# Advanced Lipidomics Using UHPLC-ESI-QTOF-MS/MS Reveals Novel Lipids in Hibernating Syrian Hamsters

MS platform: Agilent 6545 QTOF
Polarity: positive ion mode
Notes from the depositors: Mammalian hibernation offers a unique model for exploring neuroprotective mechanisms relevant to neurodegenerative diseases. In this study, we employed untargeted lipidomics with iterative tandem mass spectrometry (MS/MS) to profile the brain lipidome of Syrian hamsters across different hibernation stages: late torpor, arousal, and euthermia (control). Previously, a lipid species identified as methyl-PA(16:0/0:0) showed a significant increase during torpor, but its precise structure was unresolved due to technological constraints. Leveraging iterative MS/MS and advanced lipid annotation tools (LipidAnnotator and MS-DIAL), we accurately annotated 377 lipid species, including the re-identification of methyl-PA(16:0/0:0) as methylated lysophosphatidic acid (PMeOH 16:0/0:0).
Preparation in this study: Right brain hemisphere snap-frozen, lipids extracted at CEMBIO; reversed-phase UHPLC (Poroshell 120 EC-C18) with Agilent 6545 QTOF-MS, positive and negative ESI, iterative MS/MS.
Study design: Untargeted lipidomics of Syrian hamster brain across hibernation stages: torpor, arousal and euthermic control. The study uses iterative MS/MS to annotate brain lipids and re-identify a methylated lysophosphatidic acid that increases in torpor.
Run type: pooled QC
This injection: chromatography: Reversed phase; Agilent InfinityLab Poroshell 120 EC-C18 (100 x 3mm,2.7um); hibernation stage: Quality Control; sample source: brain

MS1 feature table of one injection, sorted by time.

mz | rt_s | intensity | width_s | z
110.084 | 898 | 1.2e3 | 36 | -
167.154 | 899 | 2.1e3 | 367 | -
562.992 | 899 | 1.9e3 | 324 | -
311.007 | 901 | 1.2e3 | 90 | -
992.965 | 901 | 8.9e2 | 8 | -
110.097 | 903 | 8.9e3 | 369 | -
332.331 | 903 | 4.7e3 | 429 | -
948.940 | 903 | 1.0e3 | 10 | 1
393.008 | 903 | 9.1e2 | 139 | -
399.356 | 904 | 9.4e2 | 341 | -
357.147 | 905 | 1.6e3 | 347 | -
556.442 | 908 | 3.6e3 | 431 | -
213.045 | 908 | 1.2e3 | 328 | -
1023.891 | 908 | 1.2e3 | 28 | 1
402.358 | 909 | 8.0e3 | 386 | -
904.832 | 910 | 1.7e3 | 10 | -
608.385 | 910 | 1.0e3 | 341 | -
110.084 | 910 | 8.6e2 | 26 | -
623.013 | 910 | 8.1e2 | 203 | -
945.859 | 911 | 5.5e3 | 11 | 1
326.378 | 911 | 4.4e3 | 421 | -
925.764 | 911 | 8.1e2 | 16 | 1
919.843 | 912 | 6.5e3 | 9 | 1
878.816 | 912 | 2.4e3 | 9 | -
899.747 | 912 | 1.1e3 | 9 | 1
909.787 | 912 | 8.8e2 | 11 | 1
883.771 | 913 | 1.2e3 | 9 | 1
905.835 | 913 | 1.1e3 | 14 | -
852.801 | 914 | 6.3e3 | 9 | 1
857.756 | 914 | 2.9e3 | 9 | 1
873.730 | 914 | 2.9e3 | 9 | 1
465.388 | 914 | 8.3e2 | 29 | -
493.420 | 914 | 7.7e2 | 264 | -
400.345 | 915 | 1.1e3 | 280 | -
138.128 | 916 | 6.8e3 | 368 | -
226.990 | 918 | 1.3e3 | 31 | -
436.999 | 919 | 1.5e3 | 324 | -
480.989 | 919 | 1.3e3 | 307 | -
355.368 | 919 | 1.0e3 | 72 | -
393.001 | 919 | 8.0e2 | 17 | -
